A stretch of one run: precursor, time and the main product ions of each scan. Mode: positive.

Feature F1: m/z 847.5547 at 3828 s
```text
    (183.990 72)
    (185.009 10)
    (235.922 3)
    (321.929 13)
    (473.488 63)
    (491.474 100)
    (547.562 4)
    (575.515 8)
    (576.496 8)
    (587.609 3)
    (661.756 5)
    (662.628 29)
    (731.565 4)
    (732.424 5)
    (787.612 4)
    (788.484 3)
    (828.705 9)
    (829.732 14)
    (830.588 15)
```

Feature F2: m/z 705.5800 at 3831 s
```text
    (183.999 100)
    (184.955 6)
    (579.384 14)
    (687.620 15)
```

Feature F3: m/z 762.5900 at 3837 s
```text
    (184.017 100)
    (185.003 21)
    (185.998 8)
    (378.253 4)
    (577.551 42)
    (621.581 5)
```

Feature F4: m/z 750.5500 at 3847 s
```text
    (184.112 6)
    (359.343 8)
    (361.268 18)
    (364.248 100)
    (365.237 5)
    (387.282 47)
    (390.279 72)
    (392.281 26)
    (609.646 14)
    (626.671 4)
    (707.482 5)
    (732.575 31)
```

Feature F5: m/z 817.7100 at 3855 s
```text
    (184.008 100)
    (184.954 9)
    (495.453 23)
    (496.463 37)
    (505.276 3)
    (520.459 4)
    (544.437 6)
    (546.448 5)
    (548.597 4)
    (549.486 15)
    (550.485 26)
    (572.499 10)
    (600.535 4)
    (632.581 16)
    (676.756 10)
    (703.504 4)
    (758.523 6)
    (759.611 8)
    (782.741 4)
    (799.669 16)
    (800.692 37)
    (801.690 4)
```

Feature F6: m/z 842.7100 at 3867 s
```text
    (184.016 5)
    (287.266 5)
    (313.216 7)
    (392.271 10)
    (451.419 5)
    (495.440 31)
    (505.219 7)
    (521.485 67)
    (523.511 4)
    (543.407 5)
    (569.468 20)
    (571.481 12)
    (573.529 5)
    (575.532 24)
    (597.531 25)
    (599.442 5)
    (625.518 19)
    (657.594 9)
    (783.636 4)
    (807.707 7)
    (824.727 6)
    (825.735 100)
```

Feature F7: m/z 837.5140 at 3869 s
```text
    (339.970 10)
    (445.465 49)
    (463.449 100)
    (652.564 5)
    (820.401 14)
```

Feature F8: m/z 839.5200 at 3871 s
```text
    (184.057 5)
    (339.983 13)
    (341.134 5)
    (341.980 6)
    (445.490 50)
    (446.506 42)
    (447.503 44)
    (463.519 92)
    (464.502 80)
    (465.518 100)
    (551.643 4)
    (565.643 6)
    (653.654 6)
    (654.597 37)
    (658.697 12)
    (659.787 7)
    (676.743 5)
    (677.759 4)
    (779.678 19)
    (780.677 24)
    (821.459 20)
    (822.505 28)
```

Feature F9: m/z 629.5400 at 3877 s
```text
    (267.244 5)
    (271.203 9)
    (289.211 6)
    (341.278 100)
    (342.269 40)
    (343.278 23)
    (345.250 26)
    (611.516 4)
```

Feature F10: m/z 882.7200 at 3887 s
```text
    (184.003 45)
    (283.061 17)
    (535.574 15)
    (536.532 21)
    (537.593 21)
    (581.512 14)
    (583.619 8)
    (587.561 7)
    (597.567 11)
    (601.635 28)
    (607.714 10)
    (611.625 16)
    (621.522 6)
    (622.497 43)
    (623.623 22)
    (625.556 8)
    (795.562 22)
    (797.666 7)
    (823.553 17)
    (847.693 12)
    (864.586 13)
    (865.704 100)
```

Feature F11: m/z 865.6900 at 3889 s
```text
    (95.085 4)
    (109.100 6)
    (123.116 4)
    (135.115 3)
    (149.131 5)
    (184.072 6)
    (197.079 100)
    (198.083 43)
    (199.084 9)
    (289.083 4)
    (682.643 9)
    (834.671 4)
    (865.690 67)
```

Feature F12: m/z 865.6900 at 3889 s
```text
    (196.998 66)
    (198.102 27)
    (199.033 10)
    (491.471 16)
    (509.303 11)
    (578.499 12)
    (655.673 15)
    (667.631 15)
    (668.681 13)
    (669.633 19)
    (680.491 21)
    (681.627 14)
    (729.662 13)
    (734.735 14)
    (780.557 19)
    (783.708 38)
    (806.645 100)
    (809.625 14)
    (823.684 12)
    (833.788 48)
    (834.701 18)
    (847.723 50)
```

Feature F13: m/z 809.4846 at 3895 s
```text
    (184.015 62)
    (340.025 13)
    (417.419 40)
    (435.445 100)
    (509.554 11)
    (510.490 9)
    (523.510 13)
    (524.498 10)
    (535.468 20)
    (536.522 18)
    (537.598 40)
    (538.529 45)
    (549.497 19)
    (550.559 21)
    (552.563 9)
    (563.630 9)
    (564.577 13)
    (625.599 10)
    (749.553 70)
    (750.562 58)
    (791.807 12)
    (792.636 32)
```

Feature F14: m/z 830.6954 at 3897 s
```text
    (184.019 83)
    (509.571 5)
    (533.460 18)
    (535.507 4)
    (549.507 3)
    (559.493 10)
    (561.607 4)
    (563.447 4)
    (573.479 7)
    (575.541 4)
    (631.587 3)
    (645.639 4)
    (647.641 3)
    (668.736 6)
    (689.681 100)
    (705.619 3)
    (771.488 13)
    (772.575 4)
    (812.799 3)
    (813.709 12)
```

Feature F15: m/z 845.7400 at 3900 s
```text
    (184.012 29)
    (521.486 5)
    (522.489 9)
    (545.505 12)
    (546.495 18)
    (547.497 15)
    (548.504 28)
    (549.588 6)
    (550.508 10)
    (572.589 3)
    (573.538 27)
    (574.533 55)
    (575.555 8)
    (576.529 13)
    (599.547 8)
    (600.557 23)
    (601.559 5)
    (602.549 9)
    (660.649 9)
    (810.734 13)
    (827.705 10)
    (828.778 100)
```

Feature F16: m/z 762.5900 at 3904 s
```text
    (184.015 100)
    (185.004 23)
    (186.021 10)
    (378.220 4)
    (577.551 44)
    (621.662 4)
```

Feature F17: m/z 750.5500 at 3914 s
```text
    (184.012 5)
    (266.319 4)
    (359.220 7)
    (361.264 17)
    (364.249 100)
    (365.267 6)
    (366.354 3)
    (387.270 43)
    (390.271 71)
    (392.276 27)
    (609.533 14)
    (626.641 3)
    (707.584 4)
    (732.630 37)
```

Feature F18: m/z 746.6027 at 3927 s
```text
    (184.020 100)
    (184.964 4)
    (605.582 80)
    (703.490 10)
    (746.607 4)
```

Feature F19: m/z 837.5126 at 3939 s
```text
    (183.999 18)
    (339.957 9)
    (445.468 35)
    (463.443 75)
    (537.513 8)
    (538.470 6)
    (549.507 5)
    (550.573 3)
    (551.530 5)
    (552.482 4)
    (563.547 7)
    (564.507 7)
    (565.543 9)
    (566.540 6)
    (577.615 8)
    (651.555 9)
    (652.551 100)
    (777.560 11)
    (778.647 42)
    (781.661 7)
    (819.812 8)
    (820.630 10)
```

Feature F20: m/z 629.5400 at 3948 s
```text
    (203.198 4)
    (267.257 6)
    (271.224 9)
    (289.199 7)
    (327.242 3)
    (341.274 100)
    (342.278 44)
    (343.287 26)
    (345.237 28)
    (346.205 3)
    (555.602 4)
    (611.450 4)
    (612.586 3)
```

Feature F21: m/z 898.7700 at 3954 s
```text
    (313.200 3)
    (549.496 7)
    (550.509 20)
    (551.521 21)
    (575.534 5)
    (576.548 15)
    (577.528 17)
    (597.527 3)
    (598.517 9)
    (599.507 13)
    (624.556 7)
    (625.543 13)
    (626.569 9)
    (627.550 12)
    (652.582 7)
    (653.579 11)
    (863.768 6)
    (881.072 4)
    (881.780 100)
```

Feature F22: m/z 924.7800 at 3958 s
```text
    (575.569 6)
    (576.529 20)
    (577.558 19)
    (602.611 4)
    (603.570 7)
    (623.529 4)
    (624.523 12)
    (625.544 16)
    (651.578 5)
    (652.564 13)
    (653.566 17)
    (889.810 6)
    (907.755 100)
```

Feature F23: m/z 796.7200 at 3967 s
```text
    (184.055 12)
    (459.349 8)
    (495.482 19)
    (496.480 52)
    (497.487 51)
    (521.493 14)
    (522.512 48)
    (523.512 67)
    (524.510 36)
    (525.504 36)
    (537.520 7)
    (549.535 19)
    (550.550 71)
    (551.538 100)
    (577.584 5)
    (578.571 19)
    (579.571 31)
    (655.623 10)
    (737.585 7)
    (779.738 24)
```

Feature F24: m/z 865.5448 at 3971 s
```text
    (340.005 11)
    (473.500 56)
    (491.493 100)
    (806.781 4)
    (847.676 3)
    (848.527 13)
```

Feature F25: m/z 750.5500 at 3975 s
```text
    (183.962 4)
    (266.270 3)
    (359.258 7)
    (361.332 19)
    (364.238 100)
    (365.260 6)
    (387.268 47)
    (390.257 82)
    (392.254 30)
    (609.514 15)
    (707.581 3)
    (732.540 38)
    (733.553 4)
```

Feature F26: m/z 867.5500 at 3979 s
```text
    (339.964 11)
    (340.901 6)
    (341.988 7)
    (473.501 37)
    (474.489 29)
    (475.528 50)
    (491.516 69)
    (492.507 54)
    (493.510 100)
    (782.577 22)
    (807.623 6)
    (808.651 9)
    (850.321 29)
```

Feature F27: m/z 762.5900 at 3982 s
```text
    (184.013 100)
    (185.035 22)
    (186.016 9)
    (378.334 4)
    (577.550 37)
    (621.665 3)
```

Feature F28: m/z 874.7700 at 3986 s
```text
    (550.502 6)
    (551.531 5)
    (573.531 12)
    (574.515 35)
    (575.514 56)
    (576.519 28)
    (577.544 36)
    (600.541 4)
    (601.547 21)
    (602.540 36)
    (603.551 51)
    (604.564 5)
    (605.550 6)
    (619.479 3)
    (629.580 4)
    (689.699 4)
    (839.771 12)
    (857.768 100)
```

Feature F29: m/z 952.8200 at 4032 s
```text
    (603.573 8)
    (604.566 20)
    (605.565 21)
    (651.583 7)
    (652.572 26)
    (653.581 30)
    (917.839 5)
    (935.873 100)
```

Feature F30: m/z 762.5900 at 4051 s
```text
    (184.004 100)
    (185.022 24)
    (186.026 12)
    (378.371 4)
    (577.538 33)
```

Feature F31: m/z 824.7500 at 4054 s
```text
    (523.503 29)
    (524.498 86)
    (525.490 75)
    (549.515 25)
    (550.518 84)
    (551.510 100)
    (552.512 9)
    (553.525 9)
    (577.531 19)
    (578.545 77)
    (579.514 93)
    (580.213 4)
    (806.718 4)
    (807.745 24)
```

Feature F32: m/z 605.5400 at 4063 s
```text
    (135.094 8)
    (137.063 4)
    (149.047 5)
    (151.076 8)
    (163.155 4)
    (165.159 5)
    (247.174 22)
    (248.232 4)
    (249.297 8)
    (265.226 100)
    (266.224 21)
    (267.233 40)
    (268.261 4)
    (303.298 4)
    (321.247 24)
    (322.263 4)
    (323.344 8)
    (340.372 4)
    (341.368 10)
    (531.585 18)
    (549.444 6)
    (587.585 7)
```

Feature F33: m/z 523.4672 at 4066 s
```text
    (109.033 4)
    (111.055 2)
    (123.029 6)
    (125.060 1)
    (137.032 5)
    (151.044 2)
    (165.189 1)
    (193.090 2)
    (211.106 27)
    (221.137 3)
    (239.153 26)
    (240.206 1)
    (505.387 1)
    (506.348 1)
    (523.475 100)
```

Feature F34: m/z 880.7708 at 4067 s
```text
    (311.203 4)
    (535.532 100)
    (575.573 5)
    (576.552 5)
    (578.652 4)
    (579.539 6)
    (597.509 43)
    (598.505 58)
    (599.496 31)
    (600.525 29)
    (601.520 5)
    (602.611 4)
    (605.649 3)
    (609.531 18)
    (621.528 9)
    (623.511 39)
    (624.514 37)
    (625.527 16)
    (626.531 16)
    (821.681 7)
    (863.783 53)
```

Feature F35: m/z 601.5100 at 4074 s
```text
    (135.045 10)
    (149.048 10)
    (161.075 9)
    (163.137 15)
    (177.145 8)
    (245.157 26)
    (247.179 14)
    (263.203 57)
    (265.211 69)
    (301.231 9)
    (313.246 14)
    (319.229 100)
    (321.233 18)
    (335.327 7)
    (337.286 21)
    (339.258 57)
    (345.228 13)
    (509.482 18)
    (527.487 54)
    (545.509 51)
    (583.514 17)
    (592.961 9)
```

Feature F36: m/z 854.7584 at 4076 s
```text
    (240.246 3)
    (311.188 4)
    (509.531 100)
    (549.607 3)
    (569.547 5)
    (571.519 38)
    (572.506 23)
    (573.518 16)
    (574.511 7)
    (575.540 6)
    (577.566 4)
    (595.540 4)
    (597.528 87)
    (598.511 35)
    (599.541 44)
    (600.549 21)
    (601.594 4)
    (609.583 14)
    (625.561 8)
    (626.558 5)
    (795.658 3)
    (837.783 38)
```

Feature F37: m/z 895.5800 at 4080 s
```text
    (339.954 14)
    (341.082 4)
    (342.039 7)
    (501.549 48)
    (502.581 34)
    (503.560 72)
    (519.557 79)
    (520.561 47)
    (521.562 100)
    (549.594 11)
    (550.565 14)
    (565.489 4)
    (611.571 6)
    (612.567 10)
    (613.563 5)
    (625.609 5)
    (635.565 8)
    (639.631 4)
    (810.654 4)
    (835.688 4)
    (877.665 12)
    (878.642 25)
```

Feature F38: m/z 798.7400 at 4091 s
```text
    (496.486 6)
    (497.474 6)
    (523.524 28)
    (524.526 91)
    (525.521 100)
    (551.545 13)
    (552.544 50)
    (553.528 67)
    (581.593 3)
    (664.482 4)
```

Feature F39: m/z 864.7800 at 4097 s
```text
    (549.551 3)
    (550.536 10)
    (551.537 10)
    (563.559 30)
    (564.544 91)
    (565.545 100)
    (566.507 3)
    (576.548 8)
    (577.558 26)
    (578.542 62)
    (579.559 75)
    (589.574 14)
    (590.572 51)
    (591.555 69)
    (592.565 12)
    (593.564 16)
    (604.562 12)
    (605.579 18)
    (618.607 3)
    (619.668 5)
    (829.879 3)
    (847.831 48)
```

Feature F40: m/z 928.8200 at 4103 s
```text
    (577.591 6)
    (578.590 18)
    (579.585 17)
    (605.618 3)
    (627.600 5)
    (628.600 11)
    (629.594 13)
    (654.637 11)
    (655.630 14)
    (893.840 6)
    (911.842 100)
    (912.630 3)
```

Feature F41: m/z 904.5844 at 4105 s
```text
    (577.560 14)
    (603.557 43)
    (604.528 18)
    (605.590 100)
    (607.517 3)
    (631.566 11)
    (633.693 5)
    (845.708 3)
    (887.813 40)
```

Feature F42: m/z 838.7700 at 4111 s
```text
    (525.528 5)
    (536.502 5)
    (537.531 21)
    (538.525 37)
    (539.534 39)
    (549.533 5)
    (550.511 16)
    (551.531 28)
    (552.533 33)
    (553.533 32)
    (563.533 20)
    (564.535 79)
    (565.529 100)
    (566.537 11)
    (567.542 11)
    (577.528 7)
    (578.538 27)
    (579.555 36)
    (592.545 13)
    (593.564 17)
    (653.568 21)
    (821.806 19)
```

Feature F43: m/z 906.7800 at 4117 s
```text
    (283.047 11)
    (573.546 19)
    (574.509 21)
    (578.652 11)
    (600.523 22)
    (603.583 11)
    (604.599 41)
    (605.550 72)
    (606.595 95)
    (607.661 84)
    (621.562 19)
    (622.578 18)
    (623.587 26)
    (624.602 25)
    (625.569 63)
    (626.613 11)
    (647.600 9)
    (649.536 90)
    (650.523 100)
    (847.742 12)
    (888.980 12)
    (889.927 55)
```

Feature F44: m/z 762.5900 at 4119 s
```text
    (184.010 100)
    (184.973 25)
    (186.006 8)
    (378.273 4)
    (577.537 31)
    (621.632 3)
```

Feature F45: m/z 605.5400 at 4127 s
```text
    (135.048 8)
    (149.056 6)
    (151.085 6)
    (163.103 4)
    (165.077 6)
    (247.200 23)
    (248.207 11)
    (249.189 6)
    (265.200 100)
    (266.209 42)
    (267.226 34)
    (293.318 6)
    (321.252 21)
    (322.264 11)
    (323.278 7)
    (339.257 4)
    (340.328 7)
    (341.286 12)
    (530.544 8)
    (531.521 21)
    (549.487 6)
    (588.452 14)
```

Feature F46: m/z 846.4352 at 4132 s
```text
    (184.063 43)
    (236.058 43)
    (415.399 51)
    (432.258 70)
    (507.447 16)
    (508.418 17)
    (523.517 34)
    (547.560 69)
    (549.639 46)
    (561.511 20)
    (573.634 47)
    (574.685 20)
    (575.569 100)
    (589.595 17)
    (601.633 38)
    (661.631 79)
    (705.552 14)
    (720.641 19)
    (731.563 56)
    (827.994 33)
    (828.740 28)
    (829.815 58)
```

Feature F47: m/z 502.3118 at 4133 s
```text
    (239.135 3)
    (263.147 5)
    (264.297 5)
    (361.404 44)
    (415.222 24)
    (431.323 4)
    (442.381 3)
    (446.426 5)
    (458.230 3)
    (465.437 4)
    (467.433 7)
    (485.227 100)
    (494.114 5)
```

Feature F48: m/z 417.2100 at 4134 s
```text
    (119.016 100)
    (120.029 69)
    (121.046 22)
    (127.000 7)
    (127.980 4)
    (132.993 5)
    (134.030 5)
    (277.099 3)
    (278.105 5)
    (279.066 9)
    (281.173 3)
    (295.146 4)
    (296.067 17)
    (297.072 25)
    (399.303 8)
```

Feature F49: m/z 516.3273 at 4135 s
```text
    (307.315 4)
    (319.267 4)
    (327.261 6)
    (352.226 5)
    (355.362 10)
    (373.217 10)
    (382.237 4)
    (404.302 6)
    (415.177 12)
    (417.307 10)
    (427.860 13)
    (431.310 5)
    (434.178 6)
    (441.366 4)
    (443.304 4)
    (460.260 100)
    (470.898 6)
    (481.243 5)
    (492.817 7)
    (498.273 54)
    (499.400 66)
    (507.828 9)
```

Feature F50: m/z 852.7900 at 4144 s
```text
    (549.534 3)
    (550.552 8)
    (551.568 27)
    (552.544 56)
    (553.528 39)
    (577.601 34)
    (578.560 100)
    (579.539 83)
    (606.588 7)
    (607.572 7)
    (834.773 6)
    (835.791 11)
```

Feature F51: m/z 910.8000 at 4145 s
```text
    (282.961 19)
    (313.199 13)
    (314.247 9)
    (370.241 5)
    (564.580 6)
    (565.625 5)
    (579.608 17)
    (580.535 28)
    (606.611 5)
    (625.534 16)
    (626.513 33)
    (627.565 13)
    (628.618 20)
    (649.499 17)
    (650.525 100)
    (651.553 9)
    (653.586 10)
    (654.576 25)
    (668.656 5)
    (892.762 24)
    (893.844 9)
    (910.799 77)
```

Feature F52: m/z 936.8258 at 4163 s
```text
    (283.026 12)
    (313.219 5)
    (385.356 4)
    (589.641 27)
    (591.599 34)
    (605.602 12)
    (606.561 4)
    (635.637 4)
    (637.687 12)
    (649.570 5)
    (651.592 26)
    (652.743 17)
    (653.612 15)
    (654.679 8)
    (663.677 7)
    (668.791 4)
    (675.607 6)
    (676.706 43)
    (677.573 17)
    (705.083 5)
    (918.859 22)
    (919.859 100)
```

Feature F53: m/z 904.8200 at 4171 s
```text
    (552.589 4)
    (576.624 4)
    (577.567 9)
    (578.551 9)
    (579.560 12)
    (580.549 9)
    (581.542 8)
    (601.537 11)
    (602.544 41)
    (603.542 73)
    (604.559 60)
    (605.567 95)
    (606.576 29)
    (607.583 33)
    (629.642 4)
    (630.587 16)
    (631.591 23)
    (633.637 4)
    (869.764 18)
    (887.010 4)
    (887.836 100)
    (888.680 3)
```

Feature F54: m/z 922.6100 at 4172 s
```text
    (311.253 3)
    (340.113 9)
    (529.624 18)
    (530.620 81)
    (547.636 24)
    (548.644 100)
    (575.589 3)
    (577.587 72)
    (612.549 4)
    (623.616 10)
    (625.559 9)
    (626.593 9)
    (639.556 16)
    (640.598 21)
    (649.535 9)
    (654.745 3)
    (863.821 5)
    (905.046 8)
    (905.787 30)
```

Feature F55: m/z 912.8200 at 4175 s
```text
    (282.945 35)
    (554.488 8)
    (564.552 8)
    (565.540 10)
    (591.605 12)
    (605.677 14)
    (606.593 10)
    (627.616 42)
    (628.599 82)
    (629.571 15)
    (630.556 38)
    (631.571 17)
    (650.719 11)
    (651.652 19)
    (652.562 97)
    (653.628 11)
    (655.594 10)
    (656.654 16)
    (800.786 10)
    (814.752 7)
    (894.797 100)
    (895.803 89)
```

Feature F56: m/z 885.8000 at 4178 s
```text
    (537.531 23)
    (538.547 34)
    (563.569 4)
    (564.558 5)
    (601.545 6)
    (603.561 3)
    (611.561 7)
    (612.568 16)
    (625.548 6)
    (626.549 6)
    (628.633 4)
    (867.884 7)
    (868.825 100)
```

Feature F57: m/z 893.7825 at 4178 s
```text
    (313.205 16)
    (369.297 5)
    (563.575 100)
    (578.546 5)
    (579.551 8)
    (580.616 6)
    (591.562 8)
    (592.595 16)
    (593.584 24)
    (594.568 20)
    (605.568 7)
    (606.598 8)
    (607.568 5)
    (611.566 46)
    (619.576 7)
    (620.578 8)
    (637.650 7)
    (639.604 5)
    (651.588 26)
    (653.587 16)
    (875.844 8)
    (876.821 11)
```

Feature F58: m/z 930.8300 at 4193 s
```text
    (603.536 62)
    (629.545 4)
    (631.576 100)
    (913.818 45)
```

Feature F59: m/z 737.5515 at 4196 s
```text
    (184.128 21)
    (185.047 15)
    (263.319 100)
    (369.298 19)
    (438.333 10)
    (457.364 10)
    (475.361 16)
    (496.440 14)
    (552.522 12)
    (591.568 13)
    (601.560 27)
    (603.246 8)
    (611.535 8)
    (613.654 22)
    (639.591 10)
    (650.580 8)
    (663.552 41)
    (664.521 23)
    (694.542 16)
    (719.043 12)
    (719.730 75)
    (720.592 21)
```

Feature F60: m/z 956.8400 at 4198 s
```text
    (575.511 5)
    (603.526 12)
    (605.574 4)
    (606.571 13)
    (607.582 12)
    (629.621 11)
    (631.637 4)
    (634.680 6)
    (635.632 6)
    (654.567 11)
    (655.584 14)
    (656.598 8)
    (657.602 38)
    (673.613 6)
    (685.633 4)
    (921.845 6)
    (939.856 100)
    (956.836 6)
```

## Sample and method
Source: Homo sapiens
MS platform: LTQ Orbitrap Velos
Preparation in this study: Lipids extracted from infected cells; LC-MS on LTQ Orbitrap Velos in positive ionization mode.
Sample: method: lipidomics, positive ionization, LTQ Orbitrap Velos; material: cells; time: 12 h post-infection; strain: 2B4; treatment: icSARS-CoV delta ORF6 mutant infection; dose: MOI 5
Dataset: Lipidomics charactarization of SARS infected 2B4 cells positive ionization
